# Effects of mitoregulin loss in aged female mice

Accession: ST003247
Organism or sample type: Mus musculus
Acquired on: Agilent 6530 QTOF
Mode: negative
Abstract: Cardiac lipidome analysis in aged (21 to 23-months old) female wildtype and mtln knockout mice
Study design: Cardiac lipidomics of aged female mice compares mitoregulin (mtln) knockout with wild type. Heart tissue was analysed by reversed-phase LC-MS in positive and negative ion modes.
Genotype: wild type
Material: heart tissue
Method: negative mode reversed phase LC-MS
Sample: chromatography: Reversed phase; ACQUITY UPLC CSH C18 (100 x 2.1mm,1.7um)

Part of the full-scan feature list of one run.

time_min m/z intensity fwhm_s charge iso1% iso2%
4.69 733.3 7.4e2 5 1 58 -
4.82 663.4 1.9e3 4 1 44 -
4.86 839.5 6.7e2 7 1 54 -
4.88 423.3 7.9e2 5 - - -
4.93 1059.5 2.0e3 6 1 63 23
5.04 412.3 1.4e4 6 1 25 4
5.05 402.3 8.6e2 6 - - -
5.06 443.2 3.8e5 6 1 34 13
5.06 489.3 4.5e3 7 1 36 19
5.06 481.2 1.9e3 7 1 39 -
5.06 585.3 6.8e2 6 1 48 -
5.07 479.2 4.0e3 7 1 36 -
5.07 887.5 7.1e2 6 1 75 -
5.09 982.7 3.5e3 6 1 72 -
5.10 540.4 1.2e3 6 - - -
5.14 1077.8 3.5e3 3 1 61 -
5.16 905.8 3.8e3 4 1 54 17
5.16 402.3 2.5e3 4 1 23 -
5.16 404.3 9.8e2 4 - - -
5.17 538.4 1.4e5 4 1 27 4
5.17 865.5 7.6e4 4 1 46 11
5.17 791.5 4.1e3 6 1 45 14
5.17 606.4 7.1e2 5 1 39 -
5.17 822.5 6.6e2 7 - - -
5.18 767.5 4.4e3 6 1 42 14
5.18 124.0 4.1e3 5 - - -
5.18 325.2 1.8e3 6 1 20 28
5.18 650.6 1.6e3 5 1 47 -
5.18 952.6 1.4e3 4 1 59 -
5.18 339.2 1.2e3 6 - - -
5.18 778.5 1.1e3 6 1 56 -
5.18 804.5 1.0e3 7 1 59 -
5.18 297.2 8.0e2 6 - - -
5.19 283.3 9.9e4 5 1 15 1
5.19 126.9 2.4e4 11 - - -
5.19 985.6 1.8e3 5 1 62 -
5.19 311.2 1.7e3 7 1 22 -
5.19 377.3 1.5e3 5 1 23 -
5.19 329.3 1.3e3 6 - - -
5.20 987.6 4.7e3 4 1 60 21
5.20 564.4 3.3e3 4 1 40 -
5.20 567.5 1.4e3 6 1 37 -
5.20 697.5 8.9e2 4 1 45 -
5.20 459.2 7.6e2 5 - - -
5.22 841.5 3.2e4 4 1 44 11
5.22 560.4 4.2e3 4 1 30 11
5.23 577.2 1.4e3 5 1 50 28
5.23 602.4 1.0e3 5 1 37 -
5.26 868.5 3.7e3 5 1 31 -
5.30 817.5 3.8e4 5 1 44 11
5.30 604.5 4.8e3 5 1 36 -
5.30 677.4 1.3e3 6 1 42 -
5.36 913.6 1.6e3 4 1 62 -
5.39 915.6 3.5e3 4 1 56 19
5.40 1043.5 1.3e3 4 1 54 -
5.40 951.6 6.7e2 4 1 55 -
5.45 793.5 1.8e3 9 1 56 -
5.48 691.4 5.3e3 5 1 37 9
5.49 867.5 9.7e2 8 1 54 29
5.49 574.5 6.0e2 9 - - -
5.50 843.5 7.0e2 7 1 56 -
5.51 517.3 2.4e4 5 1 39 19
5.51 819.5 1.1e3 8 1 50 -
5.51 553.2 6.2e2 5 - - -
5.55 769.5 9.1e3 6 1 41 11
5.56 618.5 5.9e2 5 - - -
5.57 1351.7 1.3e3 4 1 73 -
5.58 846.5 6.8e2 8 1 48 -
5.61 896.5 1.4e3 6 1 57 23
5.62 564.3 3.4e3 4 1 39 -
5.63 549.2 4.2e3 7 1 41 23
5.71 605.4 1.5e3 5 1 44 -
5.72 872.5 9.8e3 7 1 48 14
5.72 239.1 6.2e2 4 - - -
5.74 817.5 6.8e2 6 - - -
5.75 795.5 7.1e2 9 1 51 -
5.75 618.5 6.0e2 5 - - -
5.76 808.5 6.0e2 5 1 58 -
5.80 821.6 4.9e3 6 1 48 13
5.81 819.5 5.7e3 7 1 52 -
5.88 719.5 1.2e3 6 1 46 -
5.89 922.6 1.2e4 5 1 55 17
5.90 784.5 8.2e3 6 1 44 14
5.94 588.5 1.5e3 6 1 41 -
5.96 969.6 8.1e2 4 1 70 -
5.97 822.5 1.3e4 6 1 44 -
5.97 483.3 1.5e3 9 1 41 -
5.99 881.5 1.4e3 5 1 64 22
5.99 795.5 1.2e3 7 1 54 -
6.00 446.4 6.1e2 6 - - -
6.01 745.5 4.7e3 6 1 44 11
6.02 824.5 5.1e3 7 1 42 13
6.02 769.5 1.3e3 7 1 44 -
6.04 566.4 2.2e4 5 1 31 6
6.07 834.5 2.4e3 5 1 55 16
6.08 771.5 1.5e4 6 1 41 11
6.08 898.6 8.3e3 6 1 49 15
6.09 311.3 6.3e2 5 - - -
6.10 810.5 7.7e2 6 1 53 -
6.12 848.5 3.2e4 8 1 44 11
